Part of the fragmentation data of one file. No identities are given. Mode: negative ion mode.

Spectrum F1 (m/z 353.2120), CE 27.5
96.959 2
163.112 88
164.115 4
177.091 70
178.095 4
353.212 100

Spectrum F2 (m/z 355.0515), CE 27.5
59.013 16
71.012 25
72.992 12
73.028 13
97.029 13
99.008 16
103.002 100
139.002 15
153.019 14
321.046 10
355.049 13

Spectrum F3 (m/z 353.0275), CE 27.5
57.017 26
59.013 28
73.019 32
96.959 100
103.002 41
118.097 26
191.034 33
233.013 35
247.024 68
255.050 47
291.014 73

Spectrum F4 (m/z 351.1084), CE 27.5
87.007 100
107.049 14
121.028 23
122.036 17
130.998 41
134.036 10
137.023 8
147.044 16
163.039 8
191.107 19
192.042 6
254.043 40
291.087 6
351.108 40

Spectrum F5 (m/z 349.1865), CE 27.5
59.012 100
71.013 88
72.992 6
73.028 9
85.028 24
89.023 70
95.013 7
101.023 55
113.023 35
119.034 36
161.044 24
179.056 10
187.133 10
349.187 45

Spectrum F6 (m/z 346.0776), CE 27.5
59.012 14
69.912 21
71.012 10
72.992 60
75.007 8
87.007 11
103.002 100
109.028 9
123.044 11
135.044 12
146.992 17
270.062 11
328.067 9
346.077 60

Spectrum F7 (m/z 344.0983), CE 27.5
59.012 100
71.012 74
85.028 10
89.023 73
101.023 39
113.023 27
119.034 31
143.034 7
166.050 20
179.055 9
182.045 69
224.056 14
301.070 16
344.098 76

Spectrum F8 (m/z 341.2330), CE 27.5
59.013 89
71.013 70
84.020 12
85.028 10
89.023 67
101.023 32
113.023 20
119.034 23
161.045 7
171.102 36
179.055 22
193.123 7
225.150 14
341.233 100

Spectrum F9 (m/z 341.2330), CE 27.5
59.012 14
71.012 10
84.020 6
89.023 11
97.065 11
101.023 4
113.023 4
119.034 3
171.102 19
179.056 4
193.123 16
225.149 19
243.160 10
341.233 100

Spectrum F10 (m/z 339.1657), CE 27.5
59.012 100
71.012 3
85.028 2
101.023 2
279.144 3

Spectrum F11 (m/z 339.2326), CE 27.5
163.112 100
164.115 4
339.233 49

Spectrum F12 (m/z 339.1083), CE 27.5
134.036 2
135.044 100
136.047 4

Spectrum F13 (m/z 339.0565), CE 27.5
59.012 27
69.033 19
69.997 35
71.013 35
72.992 63
73.028 30
85.028 29
87.007 21
97.028 16
103.002 100
109.028 19
111.044 19
113.023 17
339.053 33

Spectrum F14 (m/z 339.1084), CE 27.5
134.036 2
135.044 100
136.048 4

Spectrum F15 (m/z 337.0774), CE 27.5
59.012 9
68.997 8
71.012 13
85.028 15
87.007 12
99.008 10
113.023 14
113.995 40
115.003 15
127.003 11
157.013 16
174.016 35
277.056 31
337.077 100

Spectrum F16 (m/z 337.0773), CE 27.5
59.012 2
69.946 7
85.028 3
87.008 2
99.008 4
103.002 3
113.023 3
113.995 10
115.002 4
157.013 3
163.209 1
174.016 12
277.056 16
337.077 100

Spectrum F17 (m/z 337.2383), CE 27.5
57.033 4
59.012 4
71.049 3
72.020 2
85.028 3
87.044 100
96.959 3
275.237 3
337.238 71

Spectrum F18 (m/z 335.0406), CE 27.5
111.008 2
136.987 2
139.003 2
140.011 3
168.005 6
183.029 100
184.033 3

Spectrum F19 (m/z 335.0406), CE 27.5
111.008 2
136.987 2
139.003 2
140.011 3
168.005 6
183.029 100
184.033 3

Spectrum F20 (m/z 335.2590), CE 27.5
81.033 3
122.037 1
265.254 1
293.249 3
333.244 2
335.259 100

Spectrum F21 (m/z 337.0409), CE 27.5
59.012 23
71.012 18
72.992 39
87.008 14
97.028 13
103.002 100
109.028 21
123.044 15
125.023 22
137.023 13
139.002 17
146.992 14
153.018 14
337.041 13

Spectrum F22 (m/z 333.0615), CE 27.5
77.039 2
83.012 3
93.033 3
95.013 2
97.028 11
109.028 2
121.028 12
137.023 38
165.018 100
166.022 3
197.045 39
301.035 7
315.051 2
333.062 3

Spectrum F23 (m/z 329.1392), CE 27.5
121.028 14
147.044 11
150.031 16
158.036 13
159.044 40
160.052 89
161.060 37
163.039 17
164.047 15
173.060 11
175.076 70
177.055 19
178.063 15
329.139 100

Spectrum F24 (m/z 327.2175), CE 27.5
57.033 3
69.033 3
85.028 12
97.065 6
119.049 20
127.112 3
137.096 3
171.102 30
183.138 5
211.133 24
221.118 4
229.144 14
239.128 3
327.217 100

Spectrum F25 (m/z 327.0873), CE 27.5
119.049 7
121.028 100
122.032 3
135.044 11
297.078 2
327.087 15

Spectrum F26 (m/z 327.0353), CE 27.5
59.013 19
71.012 31
87.007 35
89.023 4
102.012 4
113.023 5
115.003 75
125.023 5
141.856 3
169.013 8
175.024 100
305.011 4
327.035 20

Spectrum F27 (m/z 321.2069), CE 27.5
59.013 100
321.207 56

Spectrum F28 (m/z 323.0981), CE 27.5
57.033 12
59.012 11
71.012 67
73.028 5
78.958 14
85.028 62
87.007 67
95.012 4
96.968 9
113.023 100
115.002 4
157.013 5
175.024 6
323.098 48

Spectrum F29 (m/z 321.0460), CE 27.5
59.012 18
72.992 49
85.028 17
103.002 100
109.028 30
125.023 18
137.024 24
139.003 30
146.993 31
153.018 17
155.034 14
213.040 18
303.035 20
321.046 60

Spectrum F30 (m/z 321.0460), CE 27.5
59.012 23
72.992 26
87.008 14
97.028 13
103.002 100
109.028 23
123.007 11
125.023 16
137.024 24
139.003 20
139.039 12
213.040 13
303.035 12
321.046 41

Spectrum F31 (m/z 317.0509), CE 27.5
72.992 100
97.028 45
103.003 77
107.049 46
109.028 48
137.023 62
258.966 40
317.052 85

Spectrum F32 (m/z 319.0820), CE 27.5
57.033 16
97.029 5
109.028 7
121.029 5
125.023 100
126.027 3
137.023 11
161.023 20
164.011 21
165.018 40
177.018 4
197.045 20
287.056 7
319.082 4

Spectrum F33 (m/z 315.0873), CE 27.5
79.018 16
111.044 3
135.044 100
136.048 4
153.055 3
179.034 60
315.087 17

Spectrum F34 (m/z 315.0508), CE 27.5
93.033 57
105.033 5
121.028 44
133.028 35
151.003 9
157.065 12
171.081 5
178.998 6
199.076 5
227.071 22
271.061 100
272.064 7
287.020 5
315.051 10

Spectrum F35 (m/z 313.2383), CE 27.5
59.013 100
253.217 5
271.228 44
272.232 3
313.238 13

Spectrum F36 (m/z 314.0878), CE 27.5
58.028 15
59.012 10
70.001 14
72.992 47
107.049 14
130.065 10
147.044 19
148.076 18
165.055 20
206.081 14
224.092 9
238.071 11
296.077 10
314.088 100

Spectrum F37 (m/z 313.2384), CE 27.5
59.013 100
253.217 5
271.228 43
272.231 3
313.238 12

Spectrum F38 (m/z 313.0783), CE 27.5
59.012 4
71.012 2
74.989 19
89.023 3
91.021 100
92.020 2
93.000 32
119.049 7
121.028 2
297.048 2
313.074 2

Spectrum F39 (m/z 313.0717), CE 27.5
119.049 47
121.028 100
122.032 3
181.065 4
225.055 6
313.072 14

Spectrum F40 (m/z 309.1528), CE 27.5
148.052 57
179.016 8
180.042 100
181.045 3
265.217 3
309.153 5

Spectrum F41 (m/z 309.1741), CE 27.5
79.956 9
95.951 3
96.959 87
122.975 3
165.128 5
309.174 100

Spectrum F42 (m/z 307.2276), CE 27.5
50.003 1
73.028 1
154.055 1
307.228 100

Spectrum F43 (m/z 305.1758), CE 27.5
59.012 11
71.049 34
95.049 13
109.065 12
135.080 9
165.091 9
189.128 12
205.159 11
233.118 7
243.175 11
249.149 10
287.165 71
288.169 7
305.176 100

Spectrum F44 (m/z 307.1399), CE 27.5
59.012 43
71.013 28
73.028 3
83.013 3
85.028 9
89.023 22
95.013 3
99.080 24
101.023 19
113.023 10
119.034 8
127.075 4
145.086 65
307.140 100

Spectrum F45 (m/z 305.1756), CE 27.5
59.012 9
71.049 45
95.049 23
109.065 17
121.065 5
165.091 14
189.128 17
205.159 12
233.118 8
243.176 10
249.149 14
287.165 86
288.170 6
305.176 100

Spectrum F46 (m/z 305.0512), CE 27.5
72.992 67
103.002 68
109.028 19
123.007 26
123.044 18
125.023 26
137.023 23
139.039 29
146.993 29
179.034 16
197.045 25
255.051 19
287.040 26
305.051 100

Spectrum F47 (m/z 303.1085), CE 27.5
59.013 88
71.012 30
72.992 64
75.007 29
89.023 67
117.018 30
121.065 28
125.023 31
142.998 100
153.055 30
167.070 26
174.015 24
181.086 27
225.076 33

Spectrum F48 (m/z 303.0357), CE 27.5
72.992 100
85.028 19
87.008 61
103.002 60
107.049 31
109.028 36
111.044 19
123.044 30
125.060 21
135.044 32
137.060 23
146.993 24
165.055 62
270.038 26

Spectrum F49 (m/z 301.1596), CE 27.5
59.013 1
63.023 1
65.002 1
83.012 1
107.013 3
121.028 2
123.008 2
138.031 1
151.003 7
178.998 3
217.072 3
285.135 1
286.136 2
301.160 100

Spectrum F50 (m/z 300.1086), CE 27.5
68.013 3
123.031 6
138.055 100
139.059 3
167.058 2
180.066 6
300.109 14

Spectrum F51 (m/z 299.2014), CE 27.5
59.012 1
217.002 1
284.032 1
299.201 100

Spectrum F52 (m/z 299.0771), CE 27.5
71.012 2
93.033 58
96.968 3
137.023 100
138.027 3
138.055 4

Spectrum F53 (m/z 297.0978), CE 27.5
135.044 100
136.047 4

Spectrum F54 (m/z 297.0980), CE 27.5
135.044 100
136.047 4

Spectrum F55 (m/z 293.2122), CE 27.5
59.013 1
71.066 2
179.143 1
195.138 16
196.146 1
211.132 1
223.133 12
224.138 1
228.136 3
239.130 1
256.131 4
275.202 10
276.205 1
293.212 100

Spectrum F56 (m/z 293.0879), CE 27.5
59.012 81
69.033 11
71.013 76
73.028 30
85.028 18
89.023 100
97.028 16
99.007 36
101.023 34
115.039 13
125.023 43
131.034 10
191.056 16
233.067 14

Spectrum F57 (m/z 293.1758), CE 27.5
71.013 7
177.091 6
192.115 7
205.123 8
218.094 3
220.146 48
221.154 100
222.157 5
236.105 70
237.108 4
293.176 7

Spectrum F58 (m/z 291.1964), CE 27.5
57.033 2
59.012 6
68.024 10
95.049 1
111.080 14
121.028 5
151.039 2
167.107 2
177.127 2
179.106 1
195.138 10
209.045 3
247.207 3
291.196 100

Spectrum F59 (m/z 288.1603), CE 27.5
59.012 5
81.033 2
92.049 1
93.033 2
108.044 6
109.028 8
134.024 37
135.032 9
136.039 40
137.024 2
137.043 1
148.039 1
176.035 5
288.160 100

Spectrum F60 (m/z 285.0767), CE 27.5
65.002 3
77.038 10
79.018 28
93.033 13
97.028 8
119.049 80
120.052 3
121.028 30
137.023 3
165.018 62
179.034 5
183.029 4
191.034 9
285.077 100

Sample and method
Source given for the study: Cheniella glauca
MS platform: Q Exactive
Project: Reference metabolome of Cheniella glauca, several tissues, redundant spectra removed
